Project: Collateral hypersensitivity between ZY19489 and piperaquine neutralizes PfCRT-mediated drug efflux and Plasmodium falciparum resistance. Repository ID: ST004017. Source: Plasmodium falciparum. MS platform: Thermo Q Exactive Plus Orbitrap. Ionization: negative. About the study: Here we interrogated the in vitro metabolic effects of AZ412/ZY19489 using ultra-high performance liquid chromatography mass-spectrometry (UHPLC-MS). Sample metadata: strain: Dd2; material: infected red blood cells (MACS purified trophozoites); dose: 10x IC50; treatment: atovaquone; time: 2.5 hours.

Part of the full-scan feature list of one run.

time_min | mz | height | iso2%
3.64 | 146.049 | 2.9e5 | -
3.65 | 146.043 | 2.5e5 | -
3.65 | 146.059 | 2.5e5 | -
3.65 | 146.043 | 1.9e5 | -
3.65 | 331.046 | 1.3e5 | -
3.65 | 146.027 | 1.2e5 | -
3.65 | 200.093 | 1.1e5 | -
3.65 | 146.032 | 1.1e5 | -
3.66 | 160.935 | 5.1e5 | -
3.66 | 116.929 | 4.4e5 | -
3.66 | 146.033 | 1.8e5 | -
3.66 | 146.059 | 1.8e5 | -
3.66 | 159.939 | 1.4e5 | -
3.68 | 146.065 | 7.7e4 | -
3.70 | 204.942 | 8.1e4 | -
3.72 | 146.049 | 1.2e5 | -
3.75 | 168.028 | 9.1e4 | -
3.96 | 230.086 | 8.9e4 | -
4.00 | 132.030 | 7.1e5 | -
4.05 | 243.099 | 6.8e5 | -
4.12 | 214.033 | 1.2e5 | -
4.14 | 88.040 | 9.2e4 | -
4.15 | 287.050 | 1.9e5 | -
4.22 | 217.083 | 7.6e4 | -
4.28 | 171.041 | 5.0e5 | -
4.28 | 211.034 | 7.5e4 | -
4.29 | 189.052 | 3.4e5 | -
4.32 | 382.173 | 2.4e5 | -
4.44 | 228.063 | 7.7e4 | -
4.47 | 246.073 | 2.5e5 | -
4.60 | 141.056 | 3.0e5 | -
4.94 | 203.067 | 1.6e5 | -
5.10 | 333.059 | 9.3e4 | -
5.29 | 241.012 | 5.2e5 | -
5.45 | 179.056 | 1.6e5 | -
5.52 | 447.063 | 1.0e5 | -
5.54 | 135.030 | 2.6e5 | -
6.40 | 246.075 | 1.5e5 | -
6.68 | 267.073 | 1.6e5 | 6
6.68 | 232.975 | 9.1e4 | -
6.72 | 547.121 | 2.8e5 | 4
6.85 | 202.987 | 1.2e5 | -
6.93 | 127.001 | 8.4e4 | -
6.95 | 155.002 | 1.6e5 | -
6.99 | 105.017 | 9.5e4 | -
7.00 | 217.003 | 6.1e5 | -
7.00 | 249.978 | 1.9e5 | -
7.05 | 247.094 | 3.9e5 | -
7.06 | 467.035 | 1.9e5 | -
7.06 | 291.989 | 9.6e4 | -
7.15 | 304.115 | 8.0e4 | -
7.16 | 211.001 | 1.2e5 | -
7.17 | 383.115 | 1.5e5 | -
7.18 | 178.973 | 4.0e5 | -
7.18 | 153.016 | 1.6e5 | -
7.18 | 264.161 | 1.3e5 | -
7.18 | 152.019 | 1.3e5 | -
7.19 | 216.928 | 3.8e5 | -
7.19 | 174.947 | 2.2e5 | -
7.19 | 254.959 | 1.2e5 | -
7.19 | 481.091 | 8.7e4 | -
7.19 | 302.116 | 8.0e4 | -
7.19 | 198.918 | 7.0e4 | -
7.20 | 314.906 | 3.5e5 | -
7.20 | 269.923 | 7.1e4 | -
7.21 | 100.934 | 2.6e5 | -
7.22 | 130.944 | 2.0e5 | -
7.22 | 197.895 | 1.2e5 | -
7.23 | 139.980 | 1.9e5 | -
7.24 | 412.882 | 4.2e5 | -
7.24 | 176.932 | 9.1e4 | -
7.26 | 98.974 | 5.5e5 | -
7.26 | 194.908 | 8.2e4 | -
7.26 | 194.981 | 7.3e4 | -
7.27 | 194.927 | 2.8e5 | -
7.27 | 139.980 | 1.9e5 | -
7.27 | 292.886 | 1.2e5 | -
7.27 | 176.918 | 7.9e4 | -
7.28 | 194.965 | 2.9e5 | -
7.28 | 292.959 | 1.2e5 | -
7.28 | 194.972 | 9.1e4 | -
7.28 | 176.953 | 7.6e4 | -
7.29 | 98.974 | 5.0e5 | -
7.29 | 96.959 | 1.5e5 | -
7.29 | 96.982 | 1.0e5 | -
7.29 | 194.911 | 7.9e4 | -
7.29 | 194.983 | 7.0e4 | -
7.30 | 194.917 | 1.5e5 | -
7.30 | 495.867 | 1.2e5 | -
7.31 | 96.959 | 2.7e5 | -
7.31 | 96.979 | 2.0e5 | -
7.31 | 300.909 | 1.0e5 | -
7.32 | 684.832 | 6.7e5 | -
7.32 | 496.863 | 4.7e5 | -
7.32 | 139.980 | 2.4e5 | -
7.32 | 195.950 | 2.3e5 | -
7.32 | 757.921 | 2.3e5 | -
7.32 | 608.836 | 1.3e5 | -
7.32 | 397.890 | 1.1e5 | -
7.33 | 158.925 | 3.0e5 | -
7.33 | 220.943 | 1.6e5 | -
7.33 | 782.809 | 1.1e5 | -
7.34 | 156.991 | 1.5e5 | -
7.34 | 132.946 | 9.2e4 | -
7.34 | 639.766 | 6.9e4 | -
7.35 | 292.930 | 2.1e5 | -
7.35 | 176.940 | 1.4e5 | -
7.35 | 122.966 | 1.3e5 | -
7.35 | 292.934 | 9.9e4 | -
7.35 | 159.965 | 8.3e4 | -
7.35 | 390.914 | 7.2e4 | -
7.35 | 176.953 | 7.0e4 | -
7.36 | 194.942 | 4.2e5 | -
7.36 | 398.886 | 3.4e5 | -
7.36 | 194.943 | 3.2e5 | -
7.36 | 139.980 | 3.0e5 | -
7.36 | 194.919 | 1.8e5 | -
7.36 | 194.976 | 1.7e5 | -
7.36 | 117.929 | 1.0e5 | -
7.36 | 292.872 | 7.6e4 | -
7.36 | 624.801 | 6.9e4 | -
7.39 | 194.917 | 1.1e5 | -
7.39 | 706.814 | 7.2e4 | -
7.41 | 510.859 | 2.3e5 | -
7.41 | 261.028 | 1.0e5 | -
7.42 | 232.119 | 6.5e5 | -
7.42 | 270.075 | 1.3e5 | -
7.42 | 231.099 | 1.3e5 | -
7.43 | 96.963 | 2.0e5 | -
7.43 | 96.977 | 2.0e5 | -
7.43 | 193.035 | 1.9e5 | -
7.43 | 208.074 | 1.3e5 | -
7.43 | 204.124 | 7.9e4 | -
7.44 | 100.934 | 3.6e5 | -
7.44 | 160.935 | 3.5e5 | -
7.44 | 130.944 | 2.8e5 | -
7.44 | 115.921 | 1.0e5 | -
7.44 | 119.035 | 7.5e4 | -
7.44 | 254.959 | 6.9e4 | -
7.45 | 110.976 | 2.3e5 | -
7.45 | 208.953 | 1.9e5 | -
7.45 | 217.003 | 1.4e5 | -
7.45 | 218.103 | 1.2e5 | -
7.45 | 140.986 | 1.1e5 | -
7.46 | 142.972 | 2.4e5 | -
7.46 | 238.107 | 8.4e4 | -
7.46 | 168.969 | 7.7e4 | -
7.46 | 102.976 | 7.5e4 | -
7.47 | 144.968 | 1.9e5 | -
7.47 | 188.975 | 1.7e5 | -
7.47 | 107.013 | 1.3e5 | -
7.47 | 172.134 | 1.1e5 | -
7.47 | 170.964 | 8.3e4 | -
7.48 | 190.971 | 2.7e5 | -
7.48 | 310.203 | 1.7e5 | -
7.48 | 531.126 | 1.4e5 | -
7.48 | 189.974 | 1.2e5 | -
7.48 | 187.979 | 8.7e4 | -
7.49 | 454.976 | 1.7e5 | -
7.49 | 174.045 | 1.3e5 | -
7.49 | 161.026 | 8.5e4 | -
7.49 | 345.276 | 7.0e4 | -
7.51 | 203.037 | 8.8e4 | -
7.52 | 175.042 | 6.3e5 | -
7.52 | 135.045 | 4.2e5 | -
7.52 | 178.973 | 3.8e5 | -
7.52 | 105.019 | 3.0e5 | -
7.52 | 175.098 | 1.6e5 | -
7.52 | 108.012 | 1.2e5 | -
7.52 | 219.087 | 1.2e5 | -
7.52 | 151.020 | 9.1e4 | -
7.52 | 228.197 | 7.3e4 | -
7.52 | 150.023 | 7.0e4 | -
7.53 | 176.037 | 4.1e5 | -
7.53 | 109.009 | 2.7e5 | -
7.53 | 121.011 | 2.5e5 | -
7.53 | 101.005 | 2.0e5 | -
7.53 | 135.027 | 1.9e5 | -
7.53 | 173.026 | 1.7e5 | -
7.53 | 129.015 | 1.5e5 | -
7.53 | 159.011 | 1.2e5 | -
7.53 | 205.052 | 1.1e5 | -
7.53 | 155.002 | 9.3e4 | -
7.53 | 190.053 | 9.1e4 | -
7.53 | 125.023 | 8.7e4 | -
7.53 | 189.058 | 8.1e4 | -
7.53 | 167.031 | 8.0e4 | -
7.53 | 146.027 | 7.8e4 | -
7.53 | 128.018 | 7.6e4 | -
7.53 | 189.021 | 7.1e4 | -
7.53 | 198.022 | 7.0e4 | -
7.54 | 304.115 | 1.1e5 | -
7.54 | 173.022 | 8.1e4 | -
7.55 | 127.001 | 8.7e4 | -
7.56 | 155.011 | 4.6e5 | 21
7.56 | 154.015 | 3.2e5 | -
7.56 | 175.017 | 8.7e4 | -
7.57 | 152.019 | 7.2e5 | -
7.57 | 151.023 | 1.8e5 | -
7.57 | 156.010 | 8.5e4 | -
7.57 | 133.009 | 7.4e4 | -
7.57 | 174.021 | 7.3e4 | -
7.58 | 111.004 | 2.2e5 | -
7.58 | 208.075 | 1.3e5 | -
7.58 | 110.008 | 9.6e4 | -
7.58 | 116.973 | 8.2e4 | -
7.59 | 85.008 | 1.7e5 | -
7.59 | 123.007 | 1.4e5 | -
7.59 | 131.010 | 1.3e5 | -
7.60 | 154.928 | 3.4e5 | -
7.60 | 429.058 | 3.2e5 | -
7.60 | 137.023 | 1.6e5 | -
7.60 | 326.065 | 1.5e5 | -
7.60 | 216.093 | 8.8e4 | -
7.62 | 136.892 | 4.4e5 | -
7.62 | 272.089 | 2.2e5 | -
7.62 | 135.895 | 1.5e5 | -
7.62 | 156.925 | 1.0e5 | -
7.63 | 177.040 | 6.7e5 | -
7.63 | 134.943 | 5.3e5 | -
7.64 | 296.200 | 7.6e4 | -
7.66 | 418.230 | 1.2e5 | -
7.67 | 387.010 | 2.3e5 | -
7.70 | 229.012 | 4.2e5 | -
7.70 | 420.227 | 1.5e5 | -
7.71 | 290.088 | 1.0e5 | -
7.75 | 260.089 | 1.0e5 | -
7.76 | 146.032 | 3.4e5 | -
7.76 | 204.092 | 3.1e5 | -
7.76 | 209.059 | 1.1e5 | -
7.78 | 194.095 | 7.7e4 | -
7.79 | 364.164 | 2.4e5 | 50
7.79 | 260.154 | 1.9e5 | -
7.79 | 272.155 | 1.8e5 | 68
7.79 | 264.137 | 1.8e5 | 29
7.79 | 144.870 | 1.0e5 | -
7.79 | 262.121 | 7.5e4 | -
7.81 | 117.019 | 1.4e5 | -
7.81 | 146.867 | 1.0e5 | -
7.82 | 144.035 | 5.4e5 | -
7.82 | 253.101 | 3.1e5 | 95
7.82 | 92.928 | 2.5e5 | -
7.82 | 144.067 | 1.8e5 | -
7.82 | 362.167 | 1.8e5 | -
7.82 | 94.925 | 1.8e5 | -
7.82 | 116.035 | 1.1e5 | -
7.82 | 257.095 | 9.2e4 | -
7.82 | 422.224 | 7.7e4 | 26
7.83 | 233.078 | 2.2e5 | -
7.84 | 126.998 | 8.6e4 | -
7.85 | 113.036 | 6.8e5 | -
7.85 | 119.035 | 5.7e5 | -
7.85 | 125.001 | 2.7e5 | -
7.85 | 116.072 | 1.1e5 | -
7.86 | 130.087 | 2.9e5 | -
7.86 | 201.802 | 2.2e5 | -
7.86 | 203.067 | 1.9e5 | -
7.86 | 193.816 | 1.0e5 | -
7.86 | 252.881 | 7.3e4 | -
7.87 | 149.043 | 2.3e5 | -
7.87 | 332.241 | 1.6e5 | -
7.87 | 318.226 | 1.1e5 | -
7.87 | 207.048 | 1.1e5 | -
7.87 | 194.987 | 9.1e4 | -
7.88 | 134.031 | 6.4e5 | -
7.88 | 173.026 | 5.0e5 | -
7.88 | 114.024 | 4.9e5 | -
7.88 | 190.053 | 4.3e5 | 18
7.88 | 189.058 | 2.2e5 | -
7.88 | 179.056 | 2.2e5 | -
7.88 | 201.038 | 2.1e5 | 49
7.88 | 172.030 | 1.1e5 | -
7.88 | 233.044 | 1.0e5 | -
7.88 | 160.027 | 9.8e4 | -
7.88 | 217.052 | 7.8e4 | -
7.89 | 181.030 | 4.7e5 | -
7.89 | 133.031 | 3.7e5 | -
7.89 | 178.038 | 3.7e5 | -
7.89 | 171.027 | 2.5e5 | -
7.89 | 180.033 | 2.2e5 | -
7.89 | 146.983 | 2.1e5 | -
7.89 | 161.023 | 1.8e5 | -
7.89 | 183.025 | 1.5e5 | -
7.89 | 269.024 | 1.4e5 | -
7.89 | 204.034 | 1.1e5 | -
7.89 | 225.036 | 9.6e4 | -
7.89 | 132.035 | 9.2e4 | -
7.89 | 148.980 | 8.0e4 | -
7.90 | 205.030 | 1.3e5 | -
7.90 | 224.040 | 7.8e4 | -
7.90 | 182.029 | 7.5e4 | -
7.91 | 268.983 | 2.3e5 | -
7.92 | 343.020 | 1.0e5 | -
7.93 | 228.965 | 1.7e5 | -
7.93 | 94.981 | 1.2e5 | -
7.93 | 198.998 | 9.6e4 | -
7.94 | 123.007 | 9.2e4 | -
7.94 | 131.010 | 8.1e4 | -
7.94 | 206.983 | 7.7e4 | -
7.97 | 164.012 | 2.9e5 | -
7.97 | 166.009 | 1.1e5 | -
7.98 | 126.020 | 1.8e5 | -
7.98 | 85.008 | 7.5e4 | -
8.01 | 181.072 | 1.7e5 | -
8.04 | 121.011 | 1.5e5 | -
8.05 | 105.019 | 2.1e5 | -
8.05 | 111.004 | 1.6e5 | -
8.05 | 157.007 | 9.1e4 | -
8.05 | 110.008 | 7.7e4 | -
8.09 | 325.116 | 9.1e4 | -
8.10 | 152.019 | 6.4e5 | -
8.10 | 154.015 | 3.2e5 | -
8.10 | 133.009 | 7.5e4 | -
8.11 | 155.011 | 4.2e5 | -
8.11 | 163.061 | 3.7e5 | -
8.11 | 211.074 | 1.1e5 | -
8.11 | 175.017 | 8.5e4 | -
8.15 | 119.035 | 2.1e5 | -
8.15 | 165.018 | 6.9e4 | -
8.16 | 116.973 | 1.4e5 | -
8.16 | 173.022 | 8.0e4 | -
8.16 | 167.031 | 7.2e4 | -
8.17 | 129.015 | 8.5e4 | -
8.19 | 194.095 | 7.0e4 | -
8.21 | 108.012 | 7.2e4 | -
8.22 | 119.035 | 2.1e5 | -
8.23 | 151.023 | 1.6e5 | -
8.23 | 195.043 | 7.5e4 | -
8.24 | 211.001 | 1.9e5 | -
8.24 | 290.044 | 7.6e4 | -
8.26 | 334.034 | 4.7e5 | -
8.29 | 109.009 | 1.5e5 | -
8.29 | 110.985 | 1.2e5 | -
8.30 | 249.055 | 1.3e5 | -
8.32 | 229.012 | 2.1e5 | -
8.33 | 119.035 | 2.2e5 | -
8.37 | 247.094 | 2.2e5 | -
8.44 | 101.005 | 1.7e5 | -
8.44 | 175.098 | 1.5e5 | -
8.44 | 159.011 | 1.4e5 | -
8.44 | 178.973 | 9.9e4 | -
8.44 | 198.022 | 9.5e4 | -
8.45 | 119.035 | 2.1e5 | -
8.48 | 199.018 | 1.0e5 | -
8.50 | 133.051 | 7.9e4 | -
8.51 | 146.027 | 8.2e4 | -
8.51 | 217.083 | 7.4e4 | -
8.51 | 161.026 | 7.4e4 | -
8.52 | 158.082 | 1.3e5 | -
8.56 | 119.035 | 2.0e5 | -
8.57 | 175.042 | 5.0e5 | -
8.57 | 176.037 | 4.2e5 | -
8.57 | 174.046 | 1.2e5 | -
8.57 | 161.026 | 8.3e4 | -
8.57 | 205.053 | 7.9e4 | -
8.63 | 121.030 | 7.2e5 | -
8.63 | 150.056 | 7.7e4 | -
8.64 | 119.016 | 7.0e4 | -
8.65 | 404.054 | 8.3e4 | -
8.65 | 160.061 | 7.6e4 | -
8.66 | 328.059 | 2.9e5 | -
8.66 | 196.026 | 1.2e5 | -
8.66 | 613.161 | 8.5e4 | -
8.68 | 161.026 | 7.9e4 | -
8.72 | 197.022 | 1.2e5 | -
8.72 | 161.026 | 7.1e4 | -
8.78 | 171.006 | 7.4e4 | -
8.79 | 119.035 | 1.6e5 | -
8.79 | 161.026 | 7.4e4 | -
8.86 | 119.035 | 1.7e5 | -
8.92 | 119.035 | 1.6e5 | -
8.93 | 151.020 | 1.4e5 | -
8.95 | 219.087 | 2.9e5 | -
8.95 | 159.066 | 1.3e5 | -
8.95 | 260.187 | 8.2e4 | -
8.95 | 340.213 | 8.1e4 | -
8.95 | 161.026 | 7.7e4 | -
9.01 | 119.035 | 1.5e5 | -
9.01 | 150.023 | 1.1e5 | -
9.01 | 177.021 | 1.0e5 | -
9.02 | 218.103 | 8.5e4 | -
9.08 | 119.035 | 1.5e5 | -
9.08 | 130.051 | 1.1e5 | -
9.12 | 184.002 | 2.1e5 | -
9.13 | 127.001 | 3.1e5 | -
9.14 | 141.092 | 4.4e5 | -
9.14 | 223.020 | 1.5e5 | -
9.14 | 99.045 | 1.2e5 | -
9.14 | 104.021 | 8.3e4 | -
9.14 | 112.986 | 7.5e4 | -
9.15 | 155.002 | 1.3e5 | -
9.16 | 105.017 | 1.7e5 | -
9.17 | 100.934 | 6.9e4 | -
9.32 | 124.984 | 5.5e5 | -
9.32 | 143.991 | 3.1e5 | -
9.32 | 243.899 | 1.6e5 | -
9.32 | 225.927 | 7.7e4 | -
9.32 | 161.914 | 7.3e4 | -
9.38 | 155.010 | 1.4e5 | -
9.39 | 306.193 | 8.5e4 | -
